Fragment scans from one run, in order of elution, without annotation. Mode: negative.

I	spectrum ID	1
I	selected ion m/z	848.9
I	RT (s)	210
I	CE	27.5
#Product m/z	Relative intensity
783.3	44
817.2	24
817.9	39
818.6	36
824.7	33
825.9	32
826.8	100
827.5	24
830.8	31
833.7	78
//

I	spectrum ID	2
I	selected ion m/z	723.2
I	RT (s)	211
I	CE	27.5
#Product m/z	Relative intensity
667.1	2
689.0	4
690.1	2
696.8	7
703.4	11
704.1	2
707.8	100
709.9	3
711.2	3
712.2	12
//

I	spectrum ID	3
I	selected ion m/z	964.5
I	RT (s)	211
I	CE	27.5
#Product m/z	Relative intensity
717.1	8
938.1	17
943.2	3
944.0	100
946.6	4
947.3	3
949.7	32
950.5	18
952.7	10
953.6	4
//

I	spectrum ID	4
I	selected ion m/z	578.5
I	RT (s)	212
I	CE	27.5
#Product m/z	Relative intensity
473.7	4
477.7	11
483.7	14
484.6	3
559.0	2
562.6	18
565.5	2
566.1	100
567.5	5
569.6	14
//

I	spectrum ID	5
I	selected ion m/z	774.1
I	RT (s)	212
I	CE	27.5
#Product m/z	Relative intensity
717.1	3
725.8	3
726.5	2
753.7	4
754.3	17
755.0	4
758.0	5
758.7	100
760.6	2
763.0	10
//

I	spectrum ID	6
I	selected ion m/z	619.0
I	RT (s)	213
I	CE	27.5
#Product m/z	Relative intensity
472.1	2
474.0	2
477.7	4
483.8	11
526.7	2
596.6	1
603.2	20
606.6	100
607.7	2
610.2	6
//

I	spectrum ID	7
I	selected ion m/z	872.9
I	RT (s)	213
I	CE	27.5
#Product m/z	Relative intensity
780.5	5
822.7	6
828.2	32
828.8	41
829.6	5
834.6	5
854.4	12
855.3	38
860.8	100
861.6	21
//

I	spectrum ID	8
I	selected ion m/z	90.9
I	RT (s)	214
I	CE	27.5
#Product m/z	Relative intensity
59.0	4
71.0	8
89.0	4
90.9	100
//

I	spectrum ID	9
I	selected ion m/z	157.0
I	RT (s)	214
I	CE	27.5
#Product m/z	Relative intensity
71.0	1
99.0	1
112.0	1
113.0	8
139.0	5
157.0	100
//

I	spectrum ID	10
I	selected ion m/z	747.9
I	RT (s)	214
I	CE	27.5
#Product m/z	Relative intensity
517.0	9
667.2	8
689.1	11
698.9	6
703.0	7
703.6	72
710.0	12
714.5	100
732.5	62
736.9	27
//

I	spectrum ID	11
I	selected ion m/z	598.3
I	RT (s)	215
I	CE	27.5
#Product m/z	Relative intensity
507.2	9
511.2	9
516.9	60
562.6	65
566.2	6
567.5	12
571.3	51
585.8	100
586.5	6
589.3	76
//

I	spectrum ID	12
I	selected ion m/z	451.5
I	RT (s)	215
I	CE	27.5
#Product m/z	Relative intensity
225.1	100
226.1	10
309.1	2
333.3	3
351.1	4
352.3	1
367.3	15
368.3	3
433.4	48
434.3	13
//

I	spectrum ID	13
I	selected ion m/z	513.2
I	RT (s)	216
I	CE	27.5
#Product m/z	Relative intensity
424.3	1
451.4	100
468.3	3
494.2	2
495.4	2
496.2	2
//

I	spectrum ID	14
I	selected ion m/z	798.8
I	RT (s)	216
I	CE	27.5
#Product m/z	Relative intensity
517.0	5
709.3	3
754.4	72
760.9	18
765.4	100
767.0	4
775.6	9
776.5	5
783.4	29
787.6	16
//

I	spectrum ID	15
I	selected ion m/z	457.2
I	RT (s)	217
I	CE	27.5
#Product m/z	Relative intensity
311.2	5
313.1	21
314.1	3
343.2	20
345.1	97
346.2	19
375.2	45
376.5	22
377.2	100
378.2	19
//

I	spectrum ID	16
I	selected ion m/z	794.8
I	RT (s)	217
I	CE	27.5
#Product m/z	Relative intensity
671.2	2
717.1	4
742.4	8
743.4	5
775.8	3
776.8	21
777.7	4
778.8	3
785.5	100
786.1	76
//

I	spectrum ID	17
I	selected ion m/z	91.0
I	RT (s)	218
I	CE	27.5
#Product m/z	Relative intensity
59.0	6
71.0	9
88.9	3
91.0	100
//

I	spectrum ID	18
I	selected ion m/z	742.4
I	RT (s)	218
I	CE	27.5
#Product m/z	Relative intensity
581.4	29
711.4	11
712.1	17
718.4	11
722.6	62
726.1	43
727.0	9
728.0	26
728.6	12
731.4	100
//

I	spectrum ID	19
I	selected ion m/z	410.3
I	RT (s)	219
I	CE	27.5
#Product m/z	Relative intensity
128.0	34
154.1	4
219.2	10
263.1	53
264.1	12
281.1	44
282.2	7
329.2	10
392.2	100
393.3	18
//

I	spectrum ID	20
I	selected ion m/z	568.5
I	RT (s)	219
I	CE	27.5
#Product m/z	Relative intensity
366.7	4
525.5	2
535.3	4
549.9	5
553.3	4
556.9	4
557.6	100
//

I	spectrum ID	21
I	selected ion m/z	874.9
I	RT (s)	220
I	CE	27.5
#Product m/z	Relative intensity
762.6	74
767.6	90
830.0	51
830.7	44
845.0	61
852.4	59
856.1	49
857.7	100
858.8	81
859.6	56
//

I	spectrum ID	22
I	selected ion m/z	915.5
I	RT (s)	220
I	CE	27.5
#Product m/z	Relative intensity
375.1	2
745.1	1
787.5	1
833.9	1
838.2	1
871.3	1
897.7	10
898.6	4
906.8	100
907.6	13
//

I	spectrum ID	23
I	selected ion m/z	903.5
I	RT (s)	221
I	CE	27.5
#Product m/z	Relative intensity
397.2	17
505.4	22
562.2	35
585.5	21
619.4	50
732.4	27
754.4	44
789.4	18
885.6	100
886.5	36
//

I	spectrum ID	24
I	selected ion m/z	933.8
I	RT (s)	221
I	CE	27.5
#Product m/z	Relative intensity
591.3	10
681.6	39
682.5	8
701.1	11
709.8	100
710.5	82
758.7	8
768.3	9
833.8	8
924.8	19
//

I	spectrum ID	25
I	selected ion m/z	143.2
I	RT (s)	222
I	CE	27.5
#Product m/z	Relative intensity
98.9	2
115.1	1
124.9	1
143.1	100
//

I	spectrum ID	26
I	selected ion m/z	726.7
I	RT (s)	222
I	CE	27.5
#Product m/z	Relative intensity
483.8	7
674.1	5
696.1	17
700.0	4
706.8	24
708.7	5
711.2	100
712.0	12
713.6	6
715.7	5
//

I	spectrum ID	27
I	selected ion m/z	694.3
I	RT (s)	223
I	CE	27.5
#Product m/z	Relative intensity
395.4	2
672.5	14
673.4	1
679.1	4
683.1	7
683.7	100
//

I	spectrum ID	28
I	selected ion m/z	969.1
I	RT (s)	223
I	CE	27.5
#Product m/z	Relative intensity
717.1	19
942.7	19
947.9	10
948.6	100
949.3	15
951.4	6
952.3	7
954.3	41
955.2	29
957.3	10
//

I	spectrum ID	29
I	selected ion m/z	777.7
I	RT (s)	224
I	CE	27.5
#Product m/z	Relative intensity
717.0	11
726.0	8
727.5	3
757.6	20
758.3	4
761.5	10
762.2	100
763.8	6
764.5	4
766.5	7
//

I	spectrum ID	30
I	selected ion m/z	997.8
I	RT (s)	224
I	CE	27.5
#Product m/z	Relative intensity
710.1	22
719.4	16
745.8	70
765.1	27
774.0	85
774.7	100
822.7	12
831.6	12
897.6	18
988.5	16
//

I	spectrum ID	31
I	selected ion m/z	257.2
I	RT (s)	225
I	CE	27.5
#Product m/z	Relative intensity
195.2	54
196.1	5
239.1	100
240.2	14
//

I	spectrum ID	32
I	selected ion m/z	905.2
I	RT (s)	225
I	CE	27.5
#Product m/z	Relative intensity
674.4	10
681.4	39
682.1	38
701.0	9
709.1	16
710.1	100
711.0	15
767.6	10
805.3	17
896.2	13
//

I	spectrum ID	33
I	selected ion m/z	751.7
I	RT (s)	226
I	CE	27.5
#Product m/z	Relative intensity
516.8	20
674.2	10
696.2	35
702.6	17
707.1	43
713.5	21
718.0	96
731.6	19
736.1	100
740.2	9
//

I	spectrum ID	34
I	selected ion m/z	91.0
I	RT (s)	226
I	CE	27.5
#Product m/z	Relative intensity
59.0	6
71.0	7
89.0	3
90.9	100
//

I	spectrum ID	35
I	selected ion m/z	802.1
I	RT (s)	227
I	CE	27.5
#Product m/z	Relative intensity
708.4	12
757.6	50
758.3	33
764.2	21
768.7	100
769.4	11
775.6	28
780.8	8
786.4	27
787.1	15
//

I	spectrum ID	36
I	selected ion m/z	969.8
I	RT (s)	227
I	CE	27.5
#Product m/z	Relative intensity
710.1	18
719.3	11
738.6	12
745.6	64
746.6	21
765.1	11
774.2	100
775.1	26
869.1	14
960.1	15
//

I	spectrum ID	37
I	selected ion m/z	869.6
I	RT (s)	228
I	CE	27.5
#Product m/z	Relative intensity
522.4	3
528.3	2
618.4	3
619.6	1
659.4	3
660.5	1
694.5	3
695.6	2
738.5	100
739.4	28
//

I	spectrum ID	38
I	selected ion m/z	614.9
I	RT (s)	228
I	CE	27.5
#Product m/z	Relative intensity
423.4	6
487.5	2
570.6	7
577.2	8
581.7	100
594.8	3
598.7	4
599.4	44
601.4	7
603.8	12
//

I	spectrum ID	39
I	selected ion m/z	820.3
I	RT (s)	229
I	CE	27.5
#Product m/z	Relative intensity
487.3	16
702.1	25
724.5	11
769.7	13
775.3	38
776.0	100
802.0	25
804.2	11
808.0	65
808.8	16
//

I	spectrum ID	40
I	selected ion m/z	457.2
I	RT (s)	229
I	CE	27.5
#Product m/z	Relative intensity
311.1	6
313.2	19
343.2	25
344.3	7
345.2	100
346.3	21
375.1	59
376.4	17
377.2	95
378.1	19
//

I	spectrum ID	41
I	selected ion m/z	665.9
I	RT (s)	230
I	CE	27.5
#Product m/z	Relative intensity
472.6	1
487.2	5
621.2	1
623.1	1
625.2	2
628.1	10
632.5	100
648.9	2
652.2	9
652.8	4
//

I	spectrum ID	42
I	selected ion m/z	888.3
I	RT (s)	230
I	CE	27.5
#Product m/z	Relative intensity
487.4	18
795.2	17
825.6	28
826.4	15
837.5	21
843.0	47
843.7	100
869.7	49
875.6	71
876.4	23
//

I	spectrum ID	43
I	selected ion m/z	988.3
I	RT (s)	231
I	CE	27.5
#Product m/z	Relative intensity
728.7	25
756.6	19
757.5	15
764.2	79
765.2	13
791.7	13
792.7	100
793.8	18
888.3	16
978.7	13
//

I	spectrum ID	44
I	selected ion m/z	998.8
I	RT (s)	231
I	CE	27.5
#Product m/z	Relative intensity
739.6	22
775.1	88
778.3	18
802.7	24
803.5	62
804.1	44
861.2	18
887.2	22
969.1	22
977.9	100
//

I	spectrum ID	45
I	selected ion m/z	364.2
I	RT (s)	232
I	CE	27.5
#Product m/z	Relative intensity
127.0	92
235.1	100
256.2	19
288.2	27
289.1	16
305.2	13
320.1	13
332.1	70
333.2	13
349.1	26
//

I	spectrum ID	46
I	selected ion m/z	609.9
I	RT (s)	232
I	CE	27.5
#Product m/z	Relative intensity
550.6	11
588.2	26
591.4	28
593.4	23
594.2	82
595.1	12
596.9	100
597.8	55
598.8	9
600.3	32
//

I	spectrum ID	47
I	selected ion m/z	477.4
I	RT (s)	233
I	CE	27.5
#Product m/z	Relative intensity
233.2	3
343.2	3
391.3	100
392.4	18
415.3	71
416.4	15
433.2	3
434.3	2
459.3	54
460.3	12
//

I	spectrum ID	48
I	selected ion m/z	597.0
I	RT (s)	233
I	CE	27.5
#Product m/z	Relative intensity
423.4	6
556.3	5
563.6	8
573.9	5
577.7	5
578.5	20
580.5	5
581.4	11
584.9	21
586.0	100
//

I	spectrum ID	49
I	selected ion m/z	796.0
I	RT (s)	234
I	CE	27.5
#Product m/z	Relative intensity
755.4	50
756.2	26
765.4	61
771.5	54
774.0	23
775.2	47
776.0	43
780.1	93
781.4	100
786.1	76
//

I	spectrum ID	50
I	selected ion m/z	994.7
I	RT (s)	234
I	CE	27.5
#Product m/z	Relative intensity
575.3	29
587.2	27
605.2	66
617.1	19
635.3	97
963.8	19
970.7	34
973.0	46
976.8	100
979.5	71
//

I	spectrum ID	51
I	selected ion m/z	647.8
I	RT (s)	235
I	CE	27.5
#Product m/z	Relative intensity
587.9	5
600.1	6
606.8	33
614.8	17
618.9	10
628.0	24
630.6	13
631.4	28
635.7	100
636.6	23
//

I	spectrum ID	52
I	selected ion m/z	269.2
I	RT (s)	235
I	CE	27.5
#Product m/z	Relative intensity
181.1	2
225.2	100
//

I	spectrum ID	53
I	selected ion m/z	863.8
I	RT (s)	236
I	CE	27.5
#Product m/z	Relative intensity
803.5	18
809.5	36
819.5	18
838.0	37
841.8	45
843.8	34
847.7	100
848.3	59
851.7	19
853.7	60
//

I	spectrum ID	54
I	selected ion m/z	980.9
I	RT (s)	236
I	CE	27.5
#Product m/z	Relative intensity
721.7	26
750.1	10
757.1	78
758.1	20
784.6	18
785.7	100
786.7	22
843.3	16
880.8	15
903.1	10
//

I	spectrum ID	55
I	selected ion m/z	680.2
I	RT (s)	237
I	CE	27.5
#Product m/z	Relative intensity
423.4	1
661.7	9
662.4	1
664.5	2
665.3	1
669.2	100
//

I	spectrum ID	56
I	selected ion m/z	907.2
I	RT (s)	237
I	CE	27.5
#Product m/z	Relative intensity
876.5	20
882.3	23
885.0	18
887.1	34
887.9	17
891.2	97
892.1	51
893.0	26
895.2	24
897.2	100
//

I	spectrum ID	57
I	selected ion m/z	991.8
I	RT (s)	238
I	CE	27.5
#Product m/z	Relative intensity
732.6	33
761.3	29
762.3	16
764.4	22
767.9	65
768.7	81
796.3	100
797.1	84
854.2	30
891.7	16
//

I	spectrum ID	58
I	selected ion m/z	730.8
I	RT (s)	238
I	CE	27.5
#Product m/z	Relative intensity
219.9	6
595.8	6
639.1	8
668.2	45
671.5	12
675.8	100
685.5	8
713.4	7
716.4	29
718.6	9
//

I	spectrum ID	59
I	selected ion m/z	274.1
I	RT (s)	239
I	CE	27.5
#Product m/z	Relative intensity
200.0	3
229.0	2
230.2	100
231.1	8
//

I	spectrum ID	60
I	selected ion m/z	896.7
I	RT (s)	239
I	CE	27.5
#Product m/z	Relative intensity
745.6	63
765.8	91
814.0	65
850.3	74
858.8	62
865.2	86
873.5	65
877.6	87
879.5	69
880.3	100
//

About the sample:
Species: Rattus norvegicus
Acquired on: Thermo Q Exactive Orbitrap
Study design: Study of cerebral metabolite pools in rat brain after acute cocaine injection and after withdrawal following repeated cocaine, compared with controls.
Material: brain tissue
Method: negative mode, reversed phase C18-PFP
Sample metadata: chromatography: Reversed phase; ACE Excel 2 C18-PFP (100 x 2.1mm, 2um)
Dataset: Cocaine administration and withdrawal
Accession: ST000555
